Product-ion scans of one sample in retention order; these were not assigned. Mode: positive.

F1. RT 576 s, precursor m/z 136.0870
strong (>30%): 136.0868
medium (5-30%): 109.0764 119.0606
weak (<5%): 107.0609 109.0107

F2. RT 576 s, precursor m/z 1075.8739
strong (>30%): 214.9859 229.0014 602.4891
medium (5-30%): 171.0138 197.0109 198.9911 213.0067 230.0021 247.0114 267.0896 281.1055 283.0845 601.4843 770.6782

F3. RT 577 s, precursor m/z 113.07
strong (>30%): 113.0713 113.0905 113.1075
medium (5-30%): 113.0597 113.0837

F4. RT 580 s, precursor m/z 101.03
strong (>30%): 101.0349 101.0713 101.1077
medium (5-30%): 101.0793

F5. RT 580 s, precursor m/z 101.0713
strong (>30%): 101.0350 101.0713 101.1077
medium (5-30%): 101.0793

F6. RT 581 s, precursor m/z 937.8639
strong (>30%): 213.0063 214.9858 229.0013
medium (5-30%): 197.0117 198.9906 232.9963 247.0117 435.2762 937.8577
weak (<5%): 230.9804 248.9914 278.2428 515.5684 664.5889

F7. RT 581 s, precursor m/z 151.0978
strong (>30%): 110.0715 111.0793 151.0977
medium (5-30%): 107.0859 109.0762 124.0871 134.0712
weak (<5%): 105.0700 107.0608 109.0645 109.1015 123.0798 128.0193 133.1011

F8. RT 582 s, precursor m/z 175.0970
strong (>30%): 134.0713 175.0976
medium (5-30%): 107.0603 133.9300 135.0790 148.0865 151.9408 158.0713

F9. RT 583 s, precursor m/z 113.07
strong (>30%): 113.0712 113.0904 113.1074
medium (5-30%): 113.0600 113.0837

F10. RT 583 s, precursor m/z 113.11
strong (>30%): 113.0713 113.0905 113.1075
medium (5-30%): 113.0600 113.0838

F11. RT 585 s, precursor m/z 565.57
strong (>30%): 282.2788 310.3100
medium (5-30%): 281.2946 299.3050 309.3261 327.3369

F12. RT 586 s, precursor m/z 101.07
strong (>30%): 101.0350 101.0714 101.1077
medium (5-30%): 101.0794

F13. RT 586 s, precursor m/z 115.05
strong (>30%): 115.0502 115.0949
medium (5-30%): 115.0870 115.1234
weak (<5%): 114.0951

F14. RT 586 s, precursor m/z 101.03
strong (>30%): 101.0350 101.0714
medium (5-30%): 101.0793 101.1077

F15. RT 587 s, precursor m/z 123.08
strong (>30%): 123.0795
weak (<5%): 106.0661

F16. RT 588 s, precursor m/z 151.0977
strong (>30%): 110.0716 111.0794 151.0977
medium (5-30%): 107.0859 109.0763 124.0871 134.0712
weak (<5%): 105.0702 107.0605 109.0647 109.1013 123.0803 128.0194 133.0651

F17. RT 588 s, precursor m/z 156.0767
strong (>30%): 110.0715
medium (5-30%): 114.0664 139.0738
weak (<5%): 112.0870 115.0498 119.8478 138.0661 139.1230

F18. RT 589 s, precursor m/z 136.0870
strong (>30%): 136.0869
medium (5-30%): 109.0764 119.0607
weak (<5%): 107.0602 109.0110 121.0639

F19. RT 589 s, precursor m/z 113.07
strong (>30%): 113.0713 113.0905 113.1075
medium (5-30%): 113.0601 113.0837

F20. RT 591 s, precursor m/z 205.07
strong (>30%): 113.9637 149.0231 205.0680
medium (5-30%): 107.0857 109.0768 163.0972

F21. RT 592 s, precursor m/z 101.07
strong (>30%): 101.0349 101.0713 101.1078
medium (5-30%): 101.0792

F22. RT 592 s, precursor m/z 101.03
strong (>30%): 101.0349 101.0714
medium (5-30%): 101.0793 101.1077

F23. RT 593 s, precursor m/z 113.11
strong (>30%): 113.0713 113.0905 113.1075
medium (5-30%): 113.0598 113.0838

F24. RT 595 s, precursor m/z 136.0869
strong (>30%): 109.0763 136.0868
medium (5-30%): 119.0608
weak (<5%): 107.0607 109.0104 121.0643

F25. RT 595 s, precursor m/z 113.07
strong (>30%): 113.0713
weak (<5%): 103.9766

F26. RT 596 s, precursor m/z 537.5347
strong (>30%): 282.2788
medium (5-30%): 281.2946 299.3053
weak (<5%): 300.0616

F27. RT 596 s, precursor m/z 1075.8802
strong (>30%): 213.0061 214.9846 229.0010 601.4842 769.6715
medium (5-30%): 171.0135 197.0120 232.9972 247.0118 254.9633 267.0900 281.1060 283.0844 325.0783

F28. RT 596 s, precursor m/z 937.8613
strong (>30%): 213.0063 214.9854 229.0011
medium (5-30%): 197.0116 198.9911 232.9952 247.0115 248.9901 937.8656
weak (<5%): 223.0278 230.9810 231.0155 435.2786 587.3210

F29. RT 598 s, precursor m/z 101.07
strong (>30%): 101.0349 101.0713 101.1076
medium (5-30%): 101.0792

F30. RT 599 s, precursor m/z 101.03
strong (>30%): 101.0349 101.0713 101.1076
medium (5-30%): 101.0792

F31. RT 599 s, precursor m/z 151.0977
strong (>30%): 110.0715 111.0793 151.0976
medium (5-30%): 107.0857 109.0762 124.0870 134.0711
weak (<5%): 105.0701 107.0604 109.0648 109.1012 123.0798 128.0191 133.1010

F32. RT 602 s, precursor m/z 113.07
strong (>30%): 113.0713 113.0904 113.1075
medium (5-30%): 113.0600 113.0837

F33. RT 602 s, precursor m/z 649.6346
strong (>30%): 281.2935 282.2784 299.3047 310.3105 327.3381
medium (5-30%): 309.3275
weak (<5%): 134.8479 218.8179 244.2588 479.8416 599.3387

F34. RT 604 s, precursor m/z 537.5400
strong (>30%): 282.2788
medium (5-30%): 281.2948 299.3050
weak (<5%): 299.0611

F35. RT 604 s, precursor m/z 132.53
strong (>30%): 117.9597
medium (5-30%): 101.0110 105.0701 112.0359 113.9639 115.9645 116.9719 118.9677
weak (<5%): 107.1437 115.0868 115.9806 130.9554

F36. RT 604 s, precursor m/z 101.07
strong (>30%): 101.0349 101.0714
medium (5-30%): 101.0793 101.1077
weak (<5%): 100.9257

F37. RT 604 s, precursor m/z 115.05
strong (>30%): 115.0500 115.0760 115.0868 115.0949
medium (5-30%): 115.1234

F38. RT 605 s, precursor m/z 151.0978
strong (>30%): 110.0715 111.0793 151.0976
medium (5-30%): 107.0858 109.0763 124.0869 134.0710
weak (<5%): 105.0701 107.0606 109.0650 109.1013 123.1174 128.0193 133.1015

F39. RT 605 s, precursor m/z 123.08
strong (>30%): 123.0795
weak (<5%): 105.8125

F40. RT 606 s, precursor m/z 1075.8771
strong (>30%): 213.0063 214.9855 229.0011 601.4840
medium (5-30%): 171.0139 240.9835 247.0112 254.9632 267.0894 281.1054 283.0844 325.0764 433.2997 769.6716

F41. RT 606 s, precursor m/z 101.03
strong (>30%): 101.0349 101.0713 101.1077
medium (5-30%): 101.0792

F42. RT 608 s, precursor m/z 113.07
strong (>30%): 113.0712 113.0905 113.1076
medium (5-30%): 113.0600 113.0838

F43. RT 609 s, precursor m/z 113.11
strong (>30%): 113.0713 113.0905 113.1076
medium (5-30%): 113.0601 113.0839
weak (<5%): 113.0233

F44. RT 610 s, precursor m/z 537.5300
strong (>30%): 282.2788
medium (5-30%): 281.2946 299.3052
weak (<5%): 299.0605 300.0630

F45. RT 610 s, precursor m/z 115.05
strong (>30%): 115.0502 115.0950
medium (5-30%): 115.0757 115.0869 115.1228

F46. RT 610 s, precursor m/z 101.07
strong (>30%): 101.0349 101.0714
medium (5-30%): 101.0793 101.1077

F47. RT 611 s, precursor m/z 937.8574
strong (>30%): 214.9858 229.0013
medium (5-30%): 197.0113 198.9908 213.0064 232.9969 247.0123 435.2766 937.8566
weak (<5%): 217.0030 230.9809 248.9920 766.5912 866.0544

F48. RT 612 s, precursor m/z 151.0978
strong (>30%): 110.0715 111.0794 151.0977
medium (5-30%): 107.0858 109.0763 124.0870 134.0714
weak (<5%): 105.0700 107.0604 109.0648 109.1015 122.0717 123.0801 133.1009

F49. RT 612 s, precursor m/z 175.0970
strong (>30%): 134.0712 175.0974
medium (5-30%): 107.0605 135.0793 148.0868 151.9407 157.0632 158.0709

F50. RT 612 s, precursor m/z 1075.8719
strong (>30%): 229.0013 601.4844
medium (5-30%): 171.0137 213.0062 214.9859 232.9967 240.9833 247.0107 254.9618 254.9985 267.0900 281.1050 325.0764 769.6711

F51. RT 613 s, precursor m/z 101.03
strong (>30%): 101.0349 101.0713
medium (5-30%): 101.0792 101.1077

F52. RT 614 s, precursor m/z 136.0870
strong (>30%): 109.0763 136.0868
medium (5-30%): 119.0605
weak (<5%): 109.0105 121.0632

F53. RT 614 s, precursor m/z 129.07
strong (>30%): 112.0953
medium (5-30%): 111.0918
weak (<5%): 101.0709 111.0553 111.0808 129.0661

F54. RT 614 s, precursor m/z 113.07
strong (>30%): 113.0713 113.0905 113.1074
medium (5-30%): 113.0596 113.0836

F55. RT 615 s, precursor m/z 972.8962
strong (>30%): 213.0063 214.9857 229.0012 937.8617
medium (5-30%): 197.0113 198.9918 230.9810 232.9966 247.0124 248.9914 435.2757
weak (<5%): 449.2945 451.2759 644.4839

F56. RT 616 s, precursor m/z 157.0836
strong (>30%): 115.9643 157.0838
medium (5-30%): 133.9742
weak (<5%): 111.0748 111.0916 116.9726 121.1013 133.9653 139.1114

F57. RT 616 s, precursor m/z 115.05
strong (>30%): 115.0502 115.0949
medium (5-30%): 115.0757 115.0870 115.1230

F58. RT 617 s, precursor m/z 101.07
strong (>30%): 101.0349 101.0713 101.1077
medium (5-30%): 101.0793

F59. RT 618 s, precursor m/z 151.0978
strong (>30%): 110.0715 111.0793 151.0976
medium (5-30%): 107.0859 109.0763 124.0869 134.0711
weak (<5%): 105.0703 108.0560 109.0646 109.1013 113.9638 123.0798 133.1011

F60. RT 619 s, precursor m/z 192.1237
strong (>30%): 110.0716 151.0977 192.1242
medium (5-30%): 109.0763 111.0794 112.0868 124.0870 134.0709 149.0818 150.1025 152.1051 165.1133 175.0981
weak (<5%): 122.0710

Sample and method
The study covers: Homo sapiens, Felis catus
Mass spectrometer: qExactive
Study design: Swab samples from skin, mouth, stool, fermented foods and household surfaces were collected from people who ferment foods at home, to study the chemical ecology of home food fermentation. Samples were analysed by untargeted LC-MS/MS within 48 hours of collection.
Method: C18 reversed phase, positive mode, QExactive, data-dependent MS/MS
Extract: 70% methanol swab extract
Data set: Fermentation Festival Samples GNPS
